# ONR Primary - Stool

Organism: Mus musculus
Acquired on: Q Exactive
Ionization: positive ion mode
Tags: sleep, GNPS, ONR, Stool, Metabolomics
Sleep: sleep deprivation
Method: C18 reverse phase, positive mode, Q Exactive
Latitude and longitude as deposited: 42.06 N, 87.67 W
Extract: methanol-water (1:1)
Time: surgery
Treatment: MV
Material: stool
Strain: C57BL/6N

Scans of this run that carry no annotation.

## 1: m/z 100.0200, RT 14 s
[
58.9982 [727]
59.9990 [44]
77.0085 [513]
82.0138 [1000]
83.0143 [47]
95.0189 [89]
]

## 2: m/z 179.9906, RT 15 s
[
84.0809 [47]
133.0345 [127]
138.9641 [58]
151.0449 [41]
156.9747 [667]
157.0347 [109]
157.9752 [43]
161.0296 [167]
174.9853 [438]
179.9906 [1000]
]

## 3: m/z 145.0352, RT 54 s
[
72.0810 [35]
84.9598 [366]
86.0964 [40]
97.0076 [79]
102.9704 [35]
117.0698 [42]
118.0649 [153]
121.9661 [50]
122.0192 [1000]
]

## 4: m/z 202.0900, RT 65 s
[
72.9374 [56]
90.9477 [38]
113.9637 [68]
155.9756 [36]
160.9901 [59]
178.9998 [237]
184.0054 [134]
184.0963 [36]
200.0708 [138]
202.0861 [1000]
]

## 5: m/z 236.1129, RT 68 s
[
84.0808 [250]
104.0542 [121]
137.1074 [1000]
]

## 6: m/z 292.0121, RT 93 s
[
72.9225 [56]
109.9455 [51]
117.0630 [57]
188.0701 [64]
220.0278 [111]
236.0228 [104]
259.2339 [64]
264.0185 [337]
282.0278 [1000]
]

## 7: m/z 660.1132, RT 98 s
[
78.9746 [47]
139.0277 [47]
264.0175 [822]
282.0275 [872]
292.3300 [54]
339.9691 [62]
453.0595 [1000]
]

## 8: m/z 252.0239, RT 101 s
[
84.0806 [57]
88.0403 [56]
145.0895 [54]
207.0765 [331]
220.1324 [46]
226.0442 [64]
233.0920 [490]
252.0242 [1000]
]

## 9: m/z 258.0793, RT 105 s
[
87.0264 [269]
100.0757 [71]
126.0547 [86]
133.0318 [1000]
140.0681 [300]
250.7498 [77]
251.2552 [69]
]

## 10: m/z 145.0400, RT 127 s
[
84.9598 [261]
85.0283 [33]
97.0075 [70]
118.0654 [51]
121.9664 [48]
122.0191 [1000]
]

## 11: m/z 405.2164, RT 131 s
[
84.0809 [342]
132.0840 [1000]
405.2167 [101]
]

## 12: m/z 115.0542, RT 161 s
[
56.9653 [229]
70.0654 [1000]
72.9374 [260]
73.9382 [77]
74.9378 [163]
90.9476 [127]
92.9485 [53]
115.0542 [393]
]

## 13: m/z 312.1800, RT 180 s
[
70.0654 [65]
84.0809 [77]
110.0713 [30]
116.0706 [30]
123.0439 [72]
149.0596 [1000]
165.0549 [102]
294.1691 [67]
295.0964 [75]
312.1783 [903]
]

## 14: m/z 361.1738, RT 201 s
[
84.0808 [22]
120.0808 [22]
148.0734 [72]
204.0630 [655]
273.1223 [21]
329.1472 [24]
361.1732 [1000]
]

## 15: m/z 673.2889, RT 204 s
[
163.0604 [60]
204.0635 [127]
228.0636 [61]
285.1594 [76]
343.1650 [360]
344.1729 [1000]
345.1770 [85]
361.1139 [77]
469.2556 [54]
673.2861 [146]
]

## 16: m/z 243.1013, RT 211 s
[
121.0647 [112]
143.0852 [131]
165.0696 [129]
166.0778 [740]
171.1168 [118]
179.0858 [104]
181.1010 [467]
199.1116 [502]
225.0910 [413]
243.1034 [1000]
]

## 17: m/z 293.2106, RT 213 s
[
67.0546 [346]
81.0701 [513]
95.0491 [530]
95.0855 [415]
105.0699 [464]
123.0803 [770]
151.0753 [339]
151.1118 [623]
275.2002 [690]
293.2092 [1000]
]

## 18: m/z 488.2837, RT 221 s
[
84.0812 [31]
110.0715 [86]
145.1018 [34]
178.0975 [277]
180.1021 [36]
184.1081 [71]
196.1079 [1000]
488.2865 [257]
]

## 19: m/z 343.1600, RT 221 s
[
79.0544 [177]
81.0700 [210]
84.0809 [183]
91.0543 [172]
95.0856 [182]
119.0856 [189]
126.0218 [238]
145.1017 [173]
177.1273 [193]
343.1621 [1000]
]

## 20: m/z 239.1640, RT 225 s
[
95.0857 [196]
97.0649 [508]
113.0596 [457]
125.0597 [346]
127.1117 [272]
161.1326 [255]
193.1585 [1000]
197.1537 [179]
221.1536 [874]
239.1622 [936]
]

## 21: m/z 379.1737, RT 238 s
[
81.0701 [89]
83.0857 [65]
86.0964 [73]
95.0857 [116]
105.0698 [77]
107.0854 [66]
119.0856 [71]
121.1014 [100]
145.1004 [80]
379.1719 [1000]
]

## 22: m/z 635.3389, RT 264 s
[
148.0733 [157]
202.0833 [352]
204.0635 [118]
206.0795 [171]
291.2331 [34]
315.1669 [44]
327.1684 [156]
331.1625 [1000]
349.9443 [39]
533.3082 [34]
]

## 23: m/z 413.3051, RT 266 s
[
81.0699 [204]
93.0700 [183]
95.0857 [309]
107.0856 [209]
121.1012 [213]
145.1012 [244]
213.1636 [193]
227.1791 [198]
395.2945 [198]
413.3076 [1000]
]

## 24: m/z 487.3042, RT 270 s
[
95.0856 [355]
107.0855 [330]
119.0855 [432]
145.1013 [383]
149.0960 [388]
159.1168 [355]
161.1325 [298]
173.1327 [399]
185.1327 [347]
487.3010 [1000]
]

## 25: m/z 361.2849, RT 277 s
[
67.0544 [322]
69.0702 [216]
72.0810 [630]
81.0699 [413]
95.0852 [374]
107.0854 [258]
175.0754 [255]
273.1836 [132]
344.2572 [591]
361.2875 [1000]
]

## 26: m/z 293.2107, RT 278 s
[
81.0699 [291]
93.0699 [220]
95.0491 [466]
95.0855 [356]
107.0855 [228]
151.1117 [754]
163.1121 [233]
168.1015 [323]
275.2001 [412]
293.2091 [1000]
]

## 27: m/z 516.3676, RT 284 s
[
84.0810 [35]
95.0855 [49]
104.1065 [38]
105.0697 [26]
107.0852 [27]
121.1009 [32]
175.1478 [39]
188.0709 [48]
498.3559 [27]
516.3714 [1000]
]

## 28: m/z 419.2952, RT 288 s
[
95.0855 [347]
119.0856 [404]
133.1010 [314]
145.1011 [311]
157.1010 [461]
159.1165 [426]
171.1171 [311]
197.1324 [544]
199.1479 [880]
419.2906 [1000]
]

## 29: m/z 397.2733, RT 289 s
[
95.0855 [90]
107.0855 [113]
119.0855 [107]
131.0856 [117]
133.1013 [97]
145.1011 [110]
159.1168 [1000]
161.1324 [226]
173.1324 [230]
397.2712 [530]
]

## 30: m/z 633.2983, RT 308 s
[
224.0602 [117]
329.1216 [362]
341.1240 [142]
347.1272 [1000]
349.1425 [603]
359.1285 [107]
365.1396 [258]
454.2041 [118]
508.2101 [339]
633.2953 [254]
]

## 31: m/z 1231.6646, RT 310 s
[
224.0598 [81]
331.1327 [117]
347.1281 [105]
349.1435 [1000]
350.1482 [98]
367.1540 [328]
385.1436 [87]
456.2117 [77]
510.2267 [138]
635.3135 [47]
]

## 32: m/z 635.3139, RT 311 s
[
164.0468 [50]
224.0595 [164]
331.1395 [308]
343.1412 [193]
349.1434 [1000]
367.1533 [257]
385.1459 [43]
456.2159 [68]
462.3203 [72]
510.2246 [172]
]

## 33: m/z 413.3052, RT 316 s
[
69.0701 [416]
81.0701 [610]
95.0857 [509]
97.1012 [527]
107.0856 [598]
109.1011 [638]
133.1010 [492]
145.1015 [661]
159.1170 [1000]
395.2940 [974]
]

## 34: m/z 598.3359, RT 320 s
[
162.0549 [1000]
163.0580 [46]
180.1017 [127]
190.0496 [363]
208.0604 [615]
]

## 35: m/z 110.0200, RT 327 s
[
67.0545 [191]
72.9373 [31]
77.9989 [168]
81.0699 [43]
86.0064 [36]
87.0041 [1000]
88.0042 [65]
96.0092 [85]
]

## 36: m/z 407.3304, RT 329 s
[
81.0699 [424]
95.0851 [636]
107.0854 [349]
119.0854 [330]
121.1012 [399]
133.1012 [329]
159.1167 [428]
173.1326 [391]
187.1487 [349]
407.3356 [1000]
]

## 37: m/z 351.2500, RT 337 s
[
55.0548 [36]
62.9309 [33]
69.0704 [34]
81.0701 [79]
95.0859 [36]
133.1015 [35]
149.1322 [43]
255.0909 [61]
288.9222 [33]
351.2518 [1000]
]

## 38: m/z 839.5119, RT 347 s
[
409.1840 [87]
410.2028 [58]
411.1981 [1000]
427.1925 [70]
429.2088 [973]
445.2039 [111]
446.2068 [190]
447.2134 [182]
475.2854 [54]
533.5405 [53]
]

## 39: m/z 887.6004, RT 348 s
[
413.2672 [104]
414.2724 [113]
415.2800 [108]
447.2399 [31]
495.3077 [1000]
496.3093 [127]
]

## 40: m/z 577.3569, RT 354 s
[
157.1018 [58]
176.8642 [59]
194.9241 [65]
277.0891 [675]
402.9504 [75]
485.3110 [307]
577.3531 [1000]
]

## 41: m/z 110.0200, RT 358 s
[
67.0546 [119]
72.9373 [30]
77.9989 [149]
81.0700 [35]
87.0041 [1000]
88.0041 [50]
96.0094 [88]
]

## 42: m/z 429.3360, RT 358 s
[
95.0856 [552]
107.0857 [503]
109.1011 [380]
119.0856 [333]
133.1013 [473]
145.1013 [567]
147.1168 [603]
149.0966 [353]
159.1170 [508]
411.3273 [1000]
]

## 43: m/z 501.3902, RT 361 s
[
62.9525 [14]
70.0470 [15]
73.8913 [15]
135.1163 [19]
175.1476 [18]
279.9017 [15]
315.1925 [40]
329.2101 [20]
501.3974 [1000]
]

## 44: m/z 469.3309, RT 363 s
[
95.0855 [575]
109.1011 [469]
121.1013 [505]
173.1326 [719]
187.1477 [740]
191.1793 [1000]
203.1796 [576]
219.1389 [864]
233.1530 [836]
469.3362 [523]
]

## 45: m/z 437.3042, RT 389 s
[
119.0853 [361]
145.1010 [422]
147.1168 [414]
161.1326 [356]
173.1322 [360]
185.1323 [1000]
187.1483 [561]
199.1476 [493]
231.1379 [385]
437.3003 [897]
]

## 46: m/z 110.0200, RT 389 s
[
67.0545 [83]
77.9989 [125]
86.0064 [35]
87.0041 [1000]
88.0042 [54]
96.0092 [96]
]

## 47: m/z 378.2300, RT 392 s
[
123.0438 [155]
198.9678 [134]
241.1113 [152]
319.1939 [423]
333.8186 [38]
337.1084 [132]
337.2042 [1000]
338.2078 [66]
355.2151 [544]
356.2158 [55]
]

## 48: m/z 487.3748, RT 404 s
[
80.9480 [186]
93.0856 [15]
143.8980 [16]
191.8388 [16]
410.7689 [16]
464.5204 [15]
487.3760 [1000]
]

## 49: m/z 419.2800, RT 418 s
[
64.9654 [38]
144.1831 [44]
172.9713 [40]
335.1681 [259]
336.1866 [39]
337.1822 [1000]
338.1845 [46]
355.1941 [569]
356.1954 [51]
419.2760 [237]
]

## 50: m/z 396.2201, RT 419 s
[
112.9997 [93]
169.0257 [153]
215.0570 [34]
333.1506 [39]
335.1656 [255]
337.1825 [1000]
338.1858 [91]
355.1933 [490]
356.1984 [45]
]

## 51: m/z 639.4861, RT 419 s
[
321.2097 [501]
339.2206 [1000]
340.2252 [53]
357.2309 [750]
375.2433 [60]
639.4834 [112]
]

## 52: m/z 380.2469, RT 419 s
[
321.2098 [464]
338.1874 [108]
339.1873 [38]
339.2208 [1000]
340.2237 [58]
357.2320 [446]
]

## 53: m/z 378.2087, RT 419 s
[
72.9373 [43]
333.1506 [73]
335.1664 [478]
337.1822 [1000]
338.1856 [75]
353.1779 [39]
355.1931 [565]
378.2085 [98]
]

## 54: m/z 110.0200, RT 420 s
[
67.0546 [73]
72.9374 [31]
77.9989 [142]
87.0041 [1000]
88.0042 [53]
96.0093 [80]
]

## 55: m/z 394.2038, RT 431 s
[
70.0656 [43]
72.9378 [41]
123.0441 [255]
137.8417 [44]
177.8213 [42]
229.7962 [45]
351.1615 [70]
353.1763 [456]
371.1882 [1000]
375.2919 [82]
]

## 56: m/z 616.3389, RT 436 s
[
61.9267 [59]
297.0933 [347]
310.0995 [129]
323.0818 [71]
344.0920 [93]
386.6865 [68]
448.8337 [71]
603.6026 [74]
616.3400 [1000]
]

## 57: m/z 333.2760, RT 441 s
[
97.1011 [36]
109.0701 [35]
329.8842 [42]
333.2767 [1000]
]

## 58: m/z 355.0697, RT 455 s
[
61.0109 [103]
73.0471 [448]
79.0212 [92]
91.0574 [1000]
93.0367 [101]
95.0159 [295]
117.0728 [172]
131.0887 [166]
285.0092 [539]
355.0699 [484]
]

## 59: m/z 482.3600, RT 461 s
[
102.0127 [142]
115.0365 [1000]
360.1714 [201]
436.3995 [188]
]

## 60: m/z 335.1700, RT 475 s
[
55.9349 [29]
72.9373 [43]
90.9475 [44]
130.9465 [29]
237.0573 [41]
283.1150 [33]
329.1170 [43]
331.1369 [139]
333.1513 [415]
335.1665 [1000]
]

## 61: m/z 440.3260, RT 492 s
[
57.0390 [31]
127.0208 [34]
158.0339 [203]
164.8721 [35]
253.7784 [43]
277.7551 [41]
305.2841 [54]
322.0652 [37]
347.7405 [45]
440.3260 [1000]
]

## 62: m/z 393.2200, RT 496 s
[
307.1354 [180]
309.1509 [271]
311.1642 [210]
327.1613 [211]
329.1768 [1000]
330.1770 [37]
347.1883 [489]
]

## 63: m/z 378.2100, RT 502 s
[
72.9372 [44]
333.1509 [113]
335.1664 [528]
337.1819 [1000]
338.1851 [49]
353.1777 [49]
355.1928 [755]
]

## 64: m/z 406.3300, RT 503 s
[
95.0855 [32]
201.1633 [131]
203.1797 [31]
360.3235 [1000]
361.3264 [100]
406.3288 [914]
]

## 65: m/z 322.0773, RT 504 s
[
281.0496 [117]
283.0299 [161]
299.0612 [1000]
300.0623 [107]
]

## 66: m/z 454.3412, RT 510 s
[
57.0048 [15]
80.9793 [19]
172.0498 [127]
305.2812 [84]
454.3412 [1000]
]

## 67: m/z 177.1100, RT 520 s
[
81.0255 [53]
88.0216 [91]
119.0491 [122]
134.0719 [71]
135.0656 [62]
135.9263 [88]
136.0869 [138]
153.9369 [480]
154.9745 [59]
177.1138 [1000]
]

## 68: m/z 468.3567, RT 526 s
[
186.0653 [114]
187.0360 [19]
305.2807 [95]
468.3567 [1000]
]

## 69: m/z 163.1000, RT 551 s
[
55.9347 [34]
71.9294 [52]
72.9373 [313]
90.9477 [145]
99.9480 [32]
113.9636 [1000]
131.9741 [433]
133.9532 [32]
163.0977 [323]
]

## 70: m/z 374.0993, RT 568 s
[
61.0104 [61]
73.0472 [452]
91.0574 [1000]
93.0543 [306]
285.0082 [87]
287.0073 [402]
288.0104 [81]
357.0682 [96]
358.0674 [86]
]

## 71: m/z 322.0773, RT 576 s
[
281.0500 [126]
283.0296 [199]
299.0609 [1000]
300.0620 [116]
]

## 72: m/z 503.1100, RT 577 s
[
73.0470 [177]
91.0574 [266]
149.0451 [160]
167.0553 [504]
281.0510 [141]
299.0609 [1000]
300.0621 [68]
344.9775 [159]
359.0295 [51]
415.0370 [56]
]

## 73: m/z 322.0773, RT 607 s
[
281.0508 [111]
283.0300 [154]
299.0615 [1000]
300.0616 [65]
]

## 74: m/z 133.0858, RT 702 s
[
64.9276 [83]
89.0020 [512]
89.0597 [1000]
90.0014 [70]
97.0098 [83]
98.0075 [118]
117.9599 [75]
123.9640 [77]
]

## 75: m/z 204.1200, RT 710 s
[
72.9373 [62]
112.9667 [102]
113.9637 [1000]
122.0714 [49]
131.9743 [390]
154.9904 [84]
163.0978 [35]
187.0990 [31]
]

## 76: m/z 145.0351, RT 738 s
[
62.9294 [88]
84.9598 [248]
97.0076 [87]
102.9702 [39]
121.9661 [355]
122.0192 [1000]
]
